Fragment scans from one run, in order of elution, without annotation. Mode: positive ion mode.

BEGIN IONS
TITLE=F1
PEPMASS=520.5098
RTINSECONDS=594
264.2701 999
520.5118 501
518.3632 156
252.2648 153
135.1169 150
265.2744 141
98.9841 120
490.4950 117
208.9155 108
503.5119 105
282.2784 102
517.3281 102
109.0782 99
502.4972 99
END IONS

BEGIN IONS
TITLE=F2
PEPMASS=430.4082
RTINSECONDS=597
430.4031 999
428.3099 43
133.0990 34
257.2283 27
219.1418 26
119.0833 26
167.0699 24
107.0794 23
135.1185 23
165.0887 22
339.7812 22
177.1641 19
165.0613 19
181.0871 18
END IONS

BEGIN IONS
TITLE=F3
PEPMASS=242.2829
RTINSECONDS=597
242.2850 999
85.0999 114
124.1212 37
212.2382 30
129.1390 29
END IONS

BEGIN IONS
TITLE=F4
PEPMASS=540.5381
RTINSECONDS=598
540.5392 999
522.5229 923
523.5315 713
538.5228 307
282.2818 284
298.3124 267
270.2772 261
299.3076 196
537.2603 196
521.5109 172
520.5034 130
242.2505 124
538.2505 116
281.2919 97
END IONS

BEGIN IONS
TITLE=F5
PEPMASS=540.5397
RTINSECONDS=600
540.5356 999
522.5269 587
523.5255 371
284.2893 208
282.2797 192
520.5170 192
270.2812 173
264.2652 165
298.3175 164
256.2628 154
537.5370 140
285.2936 123
538.2631 106
242.2469 98
END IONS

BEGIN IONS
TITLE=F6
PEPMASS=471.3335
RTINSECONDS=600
471.3294 999
468.9855 85
468.3210 83
351.1722 68
451.3606 68
469.4312 66
84.0444 64
85.0983 55
313.2890 47
87.0438 45
207.0938 45
291.1756 45
469.3163 45
229.0667 41
END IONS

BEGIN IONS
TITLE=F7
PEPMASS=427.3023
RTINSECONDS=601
427.3037 999
425.4481 278
425.3391 107
424.4528 99
149.0929 90
201.1184 81
166.0930 79
257.1025 66
382.3309 61
165.0909 59
177.1315 59
289.2163 57
259.8841 53
317.2105 53
END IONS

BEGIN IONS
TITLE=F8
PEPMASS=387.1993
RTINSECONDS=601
387.1971 999
385.2547 199
385.2880 171
341.1821 122
385.3515 74
339.3509 59
340.8156 56
238.0824 54
295.2931 49
203.0456 46
369.1588 43
339.2525 41
245.1340 39
299.0671 38
END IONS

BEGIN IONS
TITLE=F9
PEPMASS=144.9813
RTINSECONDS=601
121.9643 999
144.9812 320
131.9598 104
END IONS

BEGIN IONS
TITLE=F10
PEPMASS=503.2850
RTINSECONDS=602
503.2818 999
501.3746 245
501.3379 181
457.2778 93
354.3066 71
500.3217 70
412.2818 59
462.9547 59
399.2200 55
501.4631 53
133.1044 51
461.3639 49
242.2437 48
275.2036 46
END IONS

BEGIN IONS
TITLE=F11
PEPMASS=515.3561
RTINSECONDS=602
515.3579 999
84.0412 89
265.1671 67
513.3310 65
440.2680 61
478.8276 59
312.2719 55
283.2744 49
353.1754 49
423.2762 49
512.4294 49
318.3664 47
415.2194 47
512.3610 47
END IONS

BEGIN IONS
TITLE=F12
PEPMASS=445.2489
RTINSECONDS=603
445.2431 999
443.3323 328
443.2994 210
399.2323 122
329.3147 86
443.3759 86
400.2375 82
98.9856 73
137.1333 71
295.0352 69
429.0782 67
302.2914 59
165.0898 57
190.1205 51
END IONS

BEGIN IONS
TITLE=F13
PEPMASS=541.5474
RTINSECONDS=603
522.5250 999
284.2946 700
523.5311 475
541.5405 461
298.3122 364
242.2503 267
256.2619 243
538.5547 219
285.2983 215
270.2782 184
271.2930 149
282.2804 149
366.9821 128
524.4696 128
END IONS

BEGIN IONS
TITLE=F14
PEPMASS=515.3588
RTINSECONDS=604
515.3550 999
460.2924 120
98.9820 110
513.4016 110
512.9899 102
470.3134 95
290.2813 82
512.4893 82
84.0421 77
274.2629 64
457.3248 64
455.1939 61
457.8235 61
282.0536 59
END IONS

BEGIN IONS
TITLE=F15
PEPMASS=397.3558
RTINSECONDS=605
397.3562 999
187.1238 297
377.1762 88
289.2943 83
215.1043 75
395.7814 75
129.0682 72
82.0717 70
354.9806 67
384.3359 67
124.1156 65
107.0875 62
146.0860 62
190.1400 62
END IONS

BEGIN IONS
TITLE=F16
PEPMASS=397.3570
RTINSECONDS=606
397.3602 999
187.1225 240
173.1051 136
188.1336 124
241.1938 102
360.0380 92
117.0708 84
226.9564 77
395.4099 77
199.1503 74
288.3112 74
137.1083 72
200.1281 72
301.2159 69
END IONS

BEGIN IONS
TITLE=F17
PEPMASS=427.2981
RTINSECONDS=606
427.3039 999
425.3804 124
425.2765 116
425.4123 113
341.2210 84
149.0963 74
165.0903 71
420.6990 71
135.0812 66
280.2090 63
353.3415 63
354.3330 63
190.9039 61
251.1773 61
END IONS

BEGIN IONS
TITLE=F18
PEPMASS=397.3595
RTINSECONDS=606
397.3589 999
187.1217 203
159.1180 73
148.1101 62
383.1759 55
221.1556 52
349.2317 47
279.1215 45
158.9641 44
147.1159 42
172.0974 42
257.2454 42
251.1107 41
97.0978 39
END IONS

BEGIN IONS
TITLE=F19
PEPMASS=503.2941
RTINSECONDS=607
457.2726 999
501.3493 599
482.4452 461
233.1346 446
207.0617 415
261.2160 415
483.2382 415
183.1186 400
267.1616 400
501.4007 369
174.1379 353
501.4458 353
353.2311 338
411.2633 323
END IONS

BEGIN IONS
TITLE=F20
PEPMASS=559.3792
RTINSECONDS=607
559.3840 999
87.0424 240
243.2078 107
557.4291 94
124.0883 86
557.2788 86
516.3179 83
557.3962 81
91.0801 79
498.2737 79
556.3683 77
515.3252 75
550.9238 75
556.4363 68
END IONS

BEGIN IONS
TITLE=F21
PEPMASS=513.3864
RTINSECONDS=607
147.0368 999
469.3234 428
493.3912 367
511.2831 367
412.2808 346
510.4033 346
511.3762 346
283.1689 336
497.3996 306
511.4119 296
163.1152 285
282.2735 275
311.1735 265
309.1940 245
END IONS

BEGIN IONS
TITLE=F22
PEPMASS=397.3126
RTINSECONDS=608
289.2142 999
187.1220 682
121.0999 618
307.3365 571
105.0896 507
166.0523 476
233.1254 476
174.1190 460
395.3628 428
199.0966 412
171.0914 396
311.2878 396
353.2337 365
395.2365 365
END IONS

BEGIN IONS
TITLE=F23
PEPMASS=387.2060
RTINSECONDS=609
385.2661 999
341.1858 421
385.3648 391
125.1314 289
244.1741 265
312.2218 217
367.2528 193
183.1204 181
137.0986 169
121.1049 163
153.1539 114
283.1506 108
END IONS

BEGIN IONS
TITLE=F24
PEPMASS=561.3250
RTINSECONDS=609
561.3235 999
559.3829 646
559.5174 179
515.3229 108
284.3095 76
282.2715 61
280.2650 58
297.2507 58
202.0986 51
250.2578 51
559.4584 51
171.0822 48
124.0888 39
296.2708 38
END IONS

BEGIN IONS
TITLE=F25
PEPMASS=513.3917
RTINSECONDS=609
283.2670 999
147.0304 924
511.4086 899
510.6042 849
237.2304 824
328.3405 724
114.0921 624
427.2649 624
510.3673 624
201.8630 599
252.2004 599
134.0218 574
283.1710 574
412.3238 574
END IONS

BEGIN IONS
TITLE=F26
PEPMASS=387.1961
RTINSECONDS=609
387.2005 999
385.2559 318
273.2603 120
149.1370 98
385.3473 96
283.1482 94
121.0975 81
341.2079 78
385.3816 78
111.1190 72
169.1023 67
222.2271 65
191.1823 63
257.2118 59
END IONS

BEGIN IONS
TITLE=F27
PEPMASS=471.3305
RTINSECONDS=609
471.3307 999
87.0490 73
149.1333 54
272.0829 50
230.1898 48
456.4057 48
117.0708 46
461.2782 42
425.3285 40
468.3068 40
115.0741 38
131.0883 38
469.4279 36
186.1150 34
END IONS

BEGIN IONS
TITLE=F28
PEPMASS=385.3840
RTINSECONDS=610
383.2756 999
385.3838 768
149.1346 269
341.1944 269
342.1999 209
203.1816 203
273.2603 198
259.2396 187
135.1161 181
179.1757 176
283.1628 165
303.3001 165
95.0757 154
123.1124 154
END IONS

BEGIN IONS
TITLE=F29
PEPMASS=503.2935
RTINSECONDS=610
501.3374 999
431.3362 629
257.1492 611
457.2622 555
124.0846 537
399.2077 537
166.0577 518
500.4467 500
341.1973 462
411.2644 444
403.8221 407
285.8000 389
168.0757 370
258.1407 370
END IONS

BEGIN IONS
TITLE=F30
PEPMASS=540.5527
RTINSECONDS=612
522.5225 999
282.2776 415
523.5299 415
256.2640 352
257.2690 305
266.2851 239
284.2945 212
283.2824 176
537.5399 176
267.2696 153
299.2966 139
520.5043 136
254.2786 129
327.2214 119
END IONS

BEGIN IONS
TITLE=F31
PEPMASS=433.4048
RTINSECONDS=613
98.9836 999
116.9929 203
433.4100 149
267.1748 96
431.3464 36
341.9701 31
END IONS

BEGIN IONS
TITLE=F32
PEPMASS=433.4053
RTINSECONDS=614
98.9834 999
433.4032 486
116.9955 107
267.1706 64
85.0270 61
203.1544 44
133.1022 37
431.3839 34
END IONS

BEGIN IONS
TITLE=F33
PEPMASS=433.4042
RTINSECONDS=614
433.4040 999
98.9838 911
85.0278 95
431.3920 62
161.1345 35
267.1661 34
133.1017 31
85.1002 28
415.3957 28
END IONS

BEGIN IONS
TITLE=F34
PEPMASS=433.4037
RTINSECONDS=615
433.4039 999
98.9836 282
85.0280 107
83.0868 27
431.3896 19
95.0838 16
116.9945 14
267.1744 13
431.2657 12
114.0621 10
137.1294 10
133.0987 10
307.2677 10
137.0589 9
END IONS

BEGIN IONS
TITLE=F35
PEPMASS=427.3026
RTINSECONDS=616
427.3011 999
380.2998 91
240.1568 72
425.2941 57
97.1004 51
251.1746 49
135.1188 47
358.3422 47
372.2072 47
139.0714 40
144.0940 38
177.1257 38
424.4415 38
312.2045 34
END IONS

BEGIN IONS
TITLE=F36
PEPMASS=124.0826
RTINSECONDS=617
124.0859 999
123.9625 128
124.0521 23
123.0903 22
123.1169 18
END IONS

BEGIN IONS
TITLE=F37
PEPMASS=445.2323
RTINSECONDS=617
443.3340 999
443.2976 687
399.2352 462
126.1094 400
425.3200 400
165.0851 337
132.0649 300
342.2072 300
354.7333 287
332.7319 262
407.2709 262
380.7066 250
441.4944 225
442.2838 200
END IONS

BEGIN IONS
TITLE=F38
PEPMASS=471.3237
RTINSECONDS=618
471.3294 999
290.2199 47
468.4219 46
441.2944 43
299.7101 41
237.2310 39
283.1761 34
187.0377 32
295.0894 32
378.0783 32
469.3065 31
121.1008 30
468.3574 30
144.9614 27
END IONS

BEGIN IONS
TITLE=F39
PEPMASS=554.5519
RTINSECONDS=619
554.5557 999
536.5425 478
537.5472 303
551.4702 274
538.5491 153
552.5303 119
534.5298 116
552.4606 114
177.1107 109
353.3913 90
535.5335 87
552.4166 87
239.8412 82
507.9778 80
END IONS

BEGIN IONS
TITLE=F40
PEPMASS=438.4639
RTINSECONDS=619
98.9832 999
87.0438 140
438.4677 131
352.6753 77
100.9869 68
116.9962 61
368.7561 58
389.7272 55
154.0834 51
125.1292 44
436.4485 43
240.1556 39
436.2308 39
230.1960 36
END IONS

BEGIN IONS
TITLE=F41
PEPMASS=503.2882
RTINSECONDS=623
503.2837 999
457.2815 106
207.2098 80
501.3799 74
501.3337 69
81.0667 67
485.3365 59
500.4106 53
228.2347 51
369.2161 47
205.1215 45
355.3279 43
283.2628 39
426.3222 39
END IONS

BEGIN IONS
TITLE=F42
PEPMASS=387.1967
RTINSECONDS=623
385.2589 999
341.1919 193
321.0873 158
385.3575 158
283.1718 152
385.2976 117
249.9196 111
END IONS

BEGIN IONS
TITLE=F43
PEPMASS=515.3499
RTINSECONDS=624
515.3549 999
84.0465 56
512.4478 52
231.0676 47
147.1086 46
133.0857 41
319.9399 41
98.9836 39
512.4877 39
347.1572 38
149.1281 35
201.0966 33
188.9777 31
511.3329 30
END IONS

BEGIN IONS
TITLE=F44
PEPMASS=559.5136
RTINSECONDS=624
559.5219 999
556.5285 162
515.3087 156
556.3849 129
161.1339 112
557.3909 107
556.5568 104
141.1660 96
512.4548 74
556.4234 74
557.6683 74
243.0718 68
311.2922 68
279.2487 60
END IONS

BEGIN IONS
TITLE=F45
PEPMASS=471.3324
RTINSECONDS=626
471.3298 999
469.3784 115
468.4183 81
83.0831 77
85.0324 69
425.9824 65
427.3500 65
451.2844 62
469.3295 60
469.4176 60
239.0751 55
385.0860 50
353.0935 46
329.3176 43
END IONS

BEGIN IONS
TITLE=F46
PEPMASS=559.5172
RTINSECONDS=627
559.5200 999
87.0428 15
538.5544 11
541.4019 10
538.4227 9
145.1009 8
556.3728 8
557.4266 8
117.9565 7
305.8989 7
401.4810 7
455.0838 7
296.2432 7
177.1109 6
END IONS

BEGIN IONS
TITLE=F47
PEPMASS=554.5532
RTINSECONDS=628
536.5339 999
256.2673 916
554.5483 758
298.3072 516
87.0423 508
284.2956 466
551.6316 391
280.3067 341
537.5441 341
258.9905 300
109.1008 283
261.1736 275
324.9846 275
552.4802 275
END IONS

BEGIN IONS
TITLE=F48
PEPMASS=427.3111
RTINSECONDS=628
272.2294 999
83.0121 827
382.3075 723
387.1736 723
369.1876 689
END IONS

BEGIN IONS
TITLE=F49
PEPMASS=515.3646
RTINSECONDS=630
515.3586 999
230.1670 56
84.0416 54
255.2426 54
512.4973 45
411.2853 44
423.3567 44
98.9818 41
489.7967 41
513.2321 39
201.1113 38
401.3076 38
116.0674 36
513.4998 36
END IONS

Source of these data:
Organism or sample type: Homo sapiens
MS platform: maXis impact HD
Study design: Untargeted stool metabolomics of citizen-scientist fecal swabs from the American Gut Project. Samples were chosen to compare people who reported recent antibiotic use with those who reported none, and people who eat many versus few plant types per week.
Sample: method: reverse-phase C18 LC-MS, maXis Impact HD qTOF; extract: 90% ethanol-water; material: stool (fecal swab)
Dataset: American Gut Phase 1 - Metabolomics
Accession: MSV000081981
